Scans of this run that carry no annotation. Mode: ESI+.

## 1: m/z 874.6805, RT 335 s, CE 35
| m/z | rel. int. |
|---|---|
| 92.9385 | 434 |
| 103.1273 | 513 |
| 108.0118 | 549 |
| 116.9687 | 567 |
| 179.7861 | 810 |
| 213.8729 | 842 |
| 250.1268 | 807 |
| 250.2390 | 921 |
| 305.1123 | 910 |
| 368.7472 | 999 |
| 488.1954 | 835 |

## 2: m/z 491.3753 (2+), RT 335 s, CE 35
| m/z | rel. int. |
|---|---|
| 100.8347 | 34 |
| 109.1012 | 105 |
| 115.8184 | 35 |
| 133.0858 | 138 |
| 143.0621 | 43 |
| 143.0683 | 50 |
| 147.3338 | 56 |
| 147.3442 | 75 |
| 147.3529 | 170 |
| 147.3639 | 159 |
| 147.3733 | 45 |
| 147.3826 | 71 |
| 149.0233 | 96 |
| 159.4407 | 41 |
| 167.0339 | 67 |
| 173.4610 | 433 |
| 178.0008 | 47 |
| 188.2321 | 44 |
| 199.9798 | 53 |
| 209.2811 | 58 |
| 220.9348 | 66 |
| 235.1400 | 58 |
| 244.1615 | 59 |
| 246.0704 | 50 |
| 273.6468 | 52 |
| 288.9219 | 139 |
| 317.5027 | 54 |
| 362.3564 | 57 |
| 448.3509 | 107 |
| 493.3154 | 190 |
| 493.3900 | 999 |
| 597.8276 | 53 |
| 642.8340 | 69 |
| 697.0607 | 63 |
| 802.4784 | 57 |
| 873.1814 | 54 |

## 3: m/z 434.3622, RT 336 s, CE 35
| m/z | rel. int. |
|---|---|
| 66.9892 | 233 |
| 152.0790 | 383 |
| 167.0703 | 384 |
| 168.0735 | 629 |
| 197.1267 | 217 |
| 210.1902 | 247 |
| 434.3630 | 999 |

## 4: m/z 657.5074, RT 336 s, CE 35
| m/z | rel. int. |
|---|---|
| 87.0440 | 6 |
| 89.0595 | 7 |
| 133.0857 | 8 |
| 301.2145 | 7 |
| 319.2247 | 20 |
| 339.2903 | 6 |
| 375.2516 | 20 |
| 657.5071 | 999 |

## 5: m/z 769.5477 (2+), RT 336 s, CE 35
| m/z | rel. int. |
|---|---|
| 131.0703 | 65 |
| 133.0858 | 999 |
| 134.0891 | 64 |
| 147.3525 | 103 |
| 147.3637 | 92 |
| 161.1169 | 54 |
| 173.4629 | 239 |
| 177.1121 | 480 |
| 199.1254 | 108 |
| 221.1385 | 269 |
| 227.2002 | 62 |
| 229.6517 | 59 |
| 243.1518 | 56 |
| 265.1649 | 98 |
| 283.1753 | 74 |
| 309.1918 | 58 |
| 341.3423 | 175 |
| 353.2167 | 85 |
| 385.3685 | 79 |
| 397.2433 | 57 |
| 761.0311 | 73 |
| 761.5347 | 152 |
| 769.5496 | 226 |
| 960.5973 | 69 |
| 1005.6257 | 70 |
| 1048.6458 | 74 |
| 1092.6671 | 71 |
| 1093.6771 | 63 |
| 1125.8307 | 63 |
| 1168.8525 | 73 |
| 1169.8508 | 60 |
| 1212.8727 | 105 |
| 1257.9078 | 70 |
| 1300.9294 | 83 |
| 1344.9514 | 67 |
| 1345.9554 | 55 |

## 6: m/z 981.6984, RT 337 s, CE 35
| m/z | rel. int. |
|---|---|
| 97.8527 | 51 |
| 100.9317 | 71 |
| 237.2584 | 93 |
| 392.8856 | 113 |
| 801.6755 | 105 |
| 893.6071 | 141 |
| 955.6331 | 123 |
| 963.6838 | 136 |
| 981.6971 | 999 |

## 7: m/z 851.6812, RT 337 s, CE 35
| m/z | rel. int. |
|---|---|
| 95.0854 | 573 |
| 100.9115 | 467 |
| 102.0143 | 582 |
| 113.8432 | 536 |
| 133.0863 | 977 |
| 134.0283 | 626 |
| 160.8605 | 666 |
| 266.9648 | 877 |
| 271.9123 | 995 |
| 303.1994 | 844 |
| 375.6856 | 859 |
| 457.2329 | 782 |
| 608.6602 | 882 |
| 813.1068 | 999 |

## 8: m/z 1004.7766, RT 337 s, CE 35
| m/z | rel. int. |
|---|---|
| 101.1001 | 77 |
| 105.0002 | 246 |
| 109.1012 | 119 |
| 124.8953 | 104 |
| 135.8551 | 111 |
| 160.8918 | 140 |
| 197.2236 | 125 |
| 222.1100 | 144 |
| 239.0776 | 128 |
| 287.0824 | 140 |
| 297.1668 | 160 |
| 323.3657 | 140 |
| 339.9908 | 139 |
| 431.3524 | 999 |
| 486.2978 | 160 |
| 531.4081 | 681 |
| 559.1728 | 157 |
| 572.8618 | 150 |
| 586.2212 | 150 |
| 832.5872 | 215 |
| 939.0131 | 187 |

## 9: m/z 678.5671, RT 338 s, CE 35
| m/z | rel. int. |
|---|---|
| 79.0542 | 31 |
| 81.0699 | 41 |
| 93.0699 | 31 |
| 95.0854 | 31 |
| 99.0803 | 36 |
| 121.1010 | 32 |
| 135.1167 | 32 |
| 151.1117 | 42 |
| 161.1323 | 40 |
| 179.1430 | 100 |
| 184.0734 | 325 |
| 185.0767 | 41 |
| 277.2164 | 235 |
| 295.2270 | 44 |
| 339.2901 | 247 |
| 351.2538 | 306 |
| 615.4988 | 999 |

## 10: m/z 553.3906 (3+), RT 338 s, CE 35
| m/z | rel. int. |
|---|---|
| 173.4568 | 20 |
| 263.1984 | 18 |
| 313.1810 | 431 |
| 553.3899 | 999 |

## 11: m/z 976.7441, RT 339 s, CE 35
| m/z | rel. int. |
|---|---|
| 109.1012 | 424 |
| 132.9156 | 392 |
| 169.8393 | 474 |
| 277.2168 | 999 |
| 289.1805 | 570 |
| 316.1703 | 514 |
| 329.0264 | 516 |
| 428.0863 | 602 |
| 521.8725 | 539 |

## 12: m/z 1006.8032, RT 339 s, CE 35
| m/z | rel. int. |
|---|---|
| 105.0003 | 292 |
| 107.0851 | 68 |
| 116.9270 | 69 |
| 118.9424 | 63 |
| 151.0754 | 82 |
| 167.0701 | 141 |
| 293.2126 | 102 |
| 320.0042 | 106 |
| 431.3523 | 947 |
| 479.7363 | 113 |
| 531.4078 | 999 |
| 913.4674 | 133 |
| 939.0171 | 99 |
| 1003.8950 | 110 |

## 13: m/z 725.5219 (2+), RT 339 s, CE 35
| m/z | rel. int. |
|---|---|
| 133.0859 | 435 |
| 134.0893 | 73 |
| 134.2392 | 45 |
| 135.0906 | 49 |
| 140.7616 | 42 |
| 151.6377 | 49 |
| 160.9569 | 44 |
| 161.8826 | 61 |
| 173.4600 | 798 |
| 177.1122 | 337 |
| 178.1155 | 83 |
| 184.0734 | 999 |
| 187.8958 | 59 |
| 198.6630 | 53 |
| 199.1257 | 93 |
| 216.8108 | 70 |
| 221.1390 | 72 |
| 317.5691 | 61 |
| 337.6373 | 60 |
| 353.2166 | 60 |
| 402.1353 | 63 |
| 404.2905 | 63 |
| 465.4639 | 70 |
| 658.5109 | 79 |
| 727.5748 | 202 |
| 769.0634 | 78 |
| 791.7635 | 61 |
| 826.3795 | 63 |

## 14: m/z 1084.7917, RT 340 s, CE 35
| m/z | rel. int. |
|---|---|
| 174.1620 | 31 |
| 179.0743 | 35 |
| 223.8051 | 34 |
| 302.3079 | 36 |
| 313.1812 | 459 |
| 314.1841 | 161 |
| 553.3901 | 999 |
| 554.3934 | 906 |

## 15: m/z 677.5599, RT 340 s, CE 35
| m/z | rel. int. |
|---|---|
| 86.0964 | 77 |
| 124.9998 | 51 |
| 184.0735 | 999 |
| 677.5602 | 38 |

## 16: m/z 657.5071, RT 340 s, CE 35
| m/z | rel. int. |
|---|---|
| 89.0595 | 25 |
| 113.8753 | 8 |
| 133.0858 | 15 |
| 179.1332 | 7 |
| 284.3469 | 7 |
| 319.2236 | 19 |
| 339.2915 | 9 |
| 467.7600 | 7 |
| 568.1359 | 7 |
| 612.4669 | 7 |
| 657.5065 | 999 |

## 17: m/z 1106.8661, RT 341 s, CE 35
| m/z | rel. int. |
|---|---|
| 105.0003 | 385 |
| 273.1880 | 73 |
| 291.1990 | 64 |
| 345.2098 | 131 |
| 531.4083 | 999 |

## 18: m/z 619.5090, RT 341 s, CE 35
| m/z | rel. int. |
|---|---|
| 89.1073 | 999 |
| 105.0005 | 75 |
| 531.4077 | 50 |

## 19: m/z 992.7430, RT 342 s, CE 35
| m/z | rel. int. |
|---|---|
| 108.0923 | 539 |
| 110.0429 | 484 |
| 114.0742 | 670 |
| 134.8483 | 636 |
| 169.9248 | 718 |
| 222.0878 | 817 |
| 279.2426 | 815 |
| 298.1919 | 806 |
| 572.4568 | 999 |

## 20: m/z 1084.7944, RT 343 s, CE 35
| m/z | rel. int. |
|---|---|
| 118.1207 | 30 |
| 128.0395 | 31 |
| 131.0768 | 33 |
| 150.1967 | 31 |
| 226.2615 | 45 |
| 313.1810 | 483 |
| 314.1844 | 101 |
| 337.3911 | 44 |
| 386.9312 | 44 |
| 387.0994 | 43 |
| 430.9280 | 49 |
| 456.9958 | 52 |
| 553.3898 | 842 |
| 554.3934 | 999 |
| 648.0444 | 54 |

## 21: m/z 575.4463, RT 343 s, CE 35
| m/z | rel. int. |
|---|---|
| 105.0005 | 999 |
| 139.0447 | 140 |
| 237.9828 | 132 |
| 250.7954 | 137 |
| 256.9974 | 133 |
| 291.1989 | 178 |
| 337.8594 | 192 |
| 345.2100 | 270 |
| 385.0048 | 159 |
| 418.2115 | 140 |
| 531.4092 | 937 |

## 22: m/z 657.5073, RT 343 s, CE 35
| m/z | rel. int. |
|---|---|
| 83.0854 | 10 |
| 89.0596 | 22 |
| 96.9813 | 8 |
| 133.0859 | 22 |
| 154.8798 | 7 |
| 210.8540 | 8 |
| 221.1880 | 8 |
| 261.7410 | 8 |
| 319.2250 | 16 |
| 339.2903 | 15 |
| 375.2521 | 17 |
| 495.9924 | 9 |
| 606.9676 | 8 |
| 657.5066 | 999 |

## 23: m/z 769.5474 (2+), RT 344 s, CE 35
| m/z | rel. int. |
|---|---|
| 130.4404 | 90 |
| 133.0858 | 999 |
| 162.4925 | 123 |
| 162.9708 | 107 |
| 173.4554 | 640 |
| 173.4649 | 941 |
| 177.1121 | 536 |
| 197.0388 | 123 |
| 201.1514 | 117 |
| 201.5041 | 111 |
| 214.4142 | 116 |
| 220.9172 | 133 |
| 221.1391 | 187 |
| 229.2011 | 142 |
| 229.2451 | 115 |
| 242.1511 | 115 |
| 245.9754 | 126 |
| 274.5239 | 138 |
| 310.7602 | 121 |
| 376.8107 | 142 |
| 385.3675 | 139 |
| 496.4116 | 127 |
| 528.0394 | 135 |
| 557.9878 | 137 |
| 683.6034 | 141 |
| 741.5439 | 140 |
| 769.5502 | 371 |
| 776.4396 | 158 |
| 872.5435 | 148 |
| 891.2561 | 143 |

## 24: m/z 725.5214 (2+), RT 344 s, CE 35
| m/z | rel. int. |
|---|---|
| 127.8705 | 107 |
| 128.2735 | 95 |
| 132.3655 | 110 |
| 133.0858 | 664 |
| 134.0898 | 128 |
| 147.3361 | 114 |
| 147.3460 | 170 |
| 147.3558 | 421 |
| 147.3654 | 261 |
| 147.3767 | 182 |
| 147.3847 | 127 |
| 173.4582 | 999 |
| 177.1121 | 333 |
| 184.0733 | 878 |
| 215.8747 | 160 |
| 221.1382 | 258 |
| 337.6606 | 159 |
| 416.9670 | 150 |
| 727.5742 | 247 |
| 940.5494 | 166 |
| 980.6249 | 172 |
| 1217.6981 | 210 |

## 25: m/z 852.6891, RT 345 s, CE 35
| m/z | rel. int. |
|---|---|
| 95.0852 | 688 |
| 107.0854 | 370 |
| 223.1845 | 785 |
| 244.0666 | 584 |
| 265.9940 | 706 |
| 324.3844 | 815 |
| 430.8566 | 901 |
| 499.0246 | 735 |
| 613.9261 | 999 |
| 778.5503 | 793 |

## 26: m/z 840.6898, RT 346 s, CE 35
| m/z | rel. int. |
|---|---|
| 95.0854 | 322 |
| 97.1008 | 254 |
| 127.9249 | 332 |
| 161.0907 | 289 |
| 161.0985 | 324 |
| 189.1125 | 432 |
| 227.1279 | 593 |
| 227.2010 | 999 |
| 425.8236 | 456 |
| 467.3773 | 505 |
| 589.4825 | 441 |
| 771.6204 | 389 |

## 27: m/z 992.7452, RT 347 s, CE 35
| m/z | rel. int. |
|---|---|
| 99.9074 | 515 |
| 109.1012 | 753 |
| 111.9324 | 599 |
| 125.0819 | 699 |
| 155.8195 | 858 |
| 181.0650 | 841 |
| 251.2431 | 888 |
| 286.1750 | 986 |
| 327.7448 | 903 |
| 358.8621 | 999 |
| 459.3137 | 953 |

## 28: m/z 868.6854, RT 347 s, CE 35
| m/z | rel. int. |
|---|---|
| 93.0692 | 425 |
| 99.9573 | 457 |
| 102.8542 | 446 |
| 143.1008 | 454 |
| 149.1596 | 538 |
| 152.1199 | 599 |
| 171.1601 | 743 |
| 175.9792 | 814 |
| 179.8639 | 607 |
| 208.8631 | 619 |
| 318.7153 | 729 |
| 358.9110 | 732 |
| 456.9453 | 852 |
| 473.0979 | 999 |
| 496.4083 | 757 |
| 721.3553 | 793 |

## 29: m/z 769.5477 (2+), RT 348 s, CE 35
| m/z | rel. int. |
|---|---|
| 133.0859 | 999 |
| 147.3321 | 198 |
| 147.3426 | 394 |
| 147.3526 | 678 |
| 147.3619 | 603 |
| 147.3732 | 432 |
| 147.3815 | 235 |
| 150.2225 | 193 |
| 153.3699 | 199 |
| 173.4566 | 927 |
| 173.4656 | 656 |
| 177.1122 | 701 |
| 221.1377 | 262 |
| 222.9493 | 235 |
| 240.9517 | 249 |
| 266.3912 | 244 |
| 290.6130 | 238 |
| 350.1190 | 242 |
| 414.4646 | 248 |
| 499.4460 | 269 |
| 515.6789 | 262 |
| 537.5795 | 260 |
| 761.5343 | 312 |
| 1194.2563 | 265 |

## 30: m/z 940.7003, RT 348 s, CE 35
| m/z | rel. int. |
|---|---|
| 133.1220 | 123 |
| 197.7832 | 145 |
| 257.3001 | 156 |
| 307.8241 | 171 |
| 356.1929 | 150 |
| 358.1136 | 149 |
| 463.1521 | 148 |
| 530.9749 | 185 |
| 553.2137 | 145 |
| 557.4151 | 173 |
| 928.7975 | 156 |
| 940.6917 | 999 |

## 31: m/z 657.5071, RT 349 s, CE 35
| m/z | rel. int. |
|---|---|
| 89.0595 | 18 |
| 104.8900 | 7 |
| 133.0861 | 13 |
| 252.9137 | 7 |
| 339.2884 | 7 |
| 375.2511 | 7 |
| 507.1815 | 7 |
| 626.5668 | 9 |
| 657.5068 | 999 |

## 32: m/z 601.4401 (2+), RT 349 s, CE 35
| m/z | rel. int. |
|---|---|
| 117.0910 | 75 |
| 122.5673 | 45 |
| 125.4322 | 51 |
| 125.8099 | 51 |
| 133.0857 | 416 |
| 135.3019 | 53 |
| 161.1458 | 55 |
| 161.3969 | 61 |
| 173.4598 | 999 |
| 177.1122 | 143 |
| 182.4284 | 57 |
| 214.7722 | 65 |
| 254.3447 | 74 |
| 350.1374 | 63 |
| 350.1643 | 70 |
| 386.6089 | 64 |
| 416.2582 | 73 |
| 444.8415 | 65 |
| 619.3002 | 82 |
| 1088.8035 | 75 |

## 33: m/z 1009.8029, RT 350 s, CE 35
| m/z | rel. int. |
|---|---|
| 104.8503 | 427 |
| 133.0859 | 999 |
| 140.0111 | 649 |
| 155.1129 | 700 |
| 188.0523 | 661 |
| 209.9272 | 736 |
| 237.9333 | 791 |
| 296.9465 | 865 |
| 368.1076 | 717 |
| 453.7658 | 831 |
| 518.2177 | 744 |
| 543.5540 | 836 |
| 892.0995 | 791 |
| 971.9421 | 959 |

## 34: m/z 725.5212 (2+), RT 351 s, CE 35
| m/z | rel. int. |
|---|---|
| 133.0858 | 804 |
| 134.0890 | 121 |
| 138.4645 | 80 |
| 143.1930 | 90 |
| 144.4483 | 75 |
| 150.3722 | 87 |
| 169.5239 | 93 |
| 173.4553 | 689 |
| 173.4650 | 999 |
| 177.1118 | 407 |
| 178.6995 | 90 |
| 188.4579 | 102 |
| 199.1248 | 100 |
| 211.5938 | 107 |
| 212.6389 | 106 |
| 213.4481 | 98 |
| 217.9151 | 106 |
| 221.1387 | 249 |
| 234.1198 | 98 |
| 344.4502 | 107 |
| 413.5452 | 112 |
| 821.8884 | 110 |
| 1144.8622 | 112 |
| 1301.9285 | 167 |

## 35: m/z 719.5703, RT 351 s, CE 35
| m/z | rel. int. |
|---|---|
| 86.0969 | 111 |
| 89.0601 | 42 |
| 125.0007 | 73 |
| 184.0746 | 999 |
| 660.5003 | 40 |
| 719.5754 | 72 |

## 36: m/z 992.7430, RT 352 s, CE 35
| m/z | rel. int. |
|---|---|
| 98.9271 | 368 |
| 121.9143 | 483 |
| 131.8716 | 503 |
| 135.1169 | 686 |
| 161.0961 | 599 |
| 169.0423 | 627 |
| 275.2003 | 865 |
| 472.9187 | 823 |
| 630.2081 | 999 |
| 725.7379 | 780 |
| 740.9272 | 889 |
| 964.2257 | 824 |

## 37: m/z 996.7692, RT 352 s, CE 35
| m/z | rel. int. |
|---|---|
| 102.0916 | 403 |
| 105.0700 | 759 |
| 107.0854 | 607 |
| 115.8385 | 512 |
| 116.1226 | 380 |
| 143.0941 | 645 |
| 151.1116 | 751 |
| 151.1302 | 559 |
| 162.2041 | 599 |
| 209.1532 | 739 |
| 254.7230 | 781 |
| 275.7746 | 780 |
| 293.3226 | 740 |
| 335.2587 | 764 |
| 493.3867 | 999 |
| 524.4947 | 846 |
| 664.6441 | 760 |

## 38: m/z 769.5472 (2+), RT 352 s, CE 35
| m/z | rel. int. |
|---|---|
| 130.8323 | 43 |
| 131.0700 | 59 |
| 132.2063 | 45 |
| 133.0858 | 545 |
| 135.1011 | 37 |
| 159.0930 | 45 |
| 163.2972 | 46 |
| 173.4594 | 999 |
| 177.1119 | 301 |
| 194.3671 | 67 |
| 199.1254 | 58 |
| 201.3460 | 51 |
| 206.6307 | 60 |
| 218.6268 | 57 |
| 221.1380 | 141 |
| 222.5414 | 65 |
| 256.4315 | 71 |
| 334.4880 | 61 |
| 341.3422 | 130 |
| 428.0551 | 71 |
| 611.4647 | 87 |
| 761.5347 | 97 |
| 769.5488 | 317 |
| 944.0837 | 71 |
| 1300.9304 | 81 |

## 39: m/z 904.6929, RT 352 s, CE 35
| m/z | rel. int. |
|---|---|
| 133.0857 | 999 |
| 143.9349 | 224 |
| 152.8439 | 234 |
| 174.0965 | 256 |
| 177.1121 | 359 |
| 178.1454 | 270 |
| 198.0619 | 263 |
| 291.9258 | 265 |
| 401.1244 | 316 |
| 444.7103 | 288 |
| 524.2496 | 308 |
| 646.1813 | 338 |
| 663.8925 | 332 |
| 888.6769 | 571 |

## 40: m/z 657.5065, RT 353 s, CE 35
| m/z | rel. int. |
|---|---|
| 89.0596 | 39 |
| 133.0859 | 25 |
| 242.7235 | 12 |
| 318.2124 | 13 |
| 432.0398 | 13 |
| 510.5337 | 11 |
| 630.9570 | 12 |
| 657.5067 | 999 |

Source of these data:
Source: Homo sapiens
Instrument: Obitrap ID-X Tribrid
Study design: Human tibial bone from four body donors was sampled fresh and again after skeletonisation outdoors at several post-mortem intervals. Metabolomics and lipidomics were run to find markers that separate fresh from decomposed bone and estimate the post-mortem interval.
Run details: material: tibial bone; time: 2-10 days (fresh, pre-placement); clinical group: deceased body donor; method: reversed-phase C18, positive ESI, lipidomics; decomposition stage: Fresh
Study: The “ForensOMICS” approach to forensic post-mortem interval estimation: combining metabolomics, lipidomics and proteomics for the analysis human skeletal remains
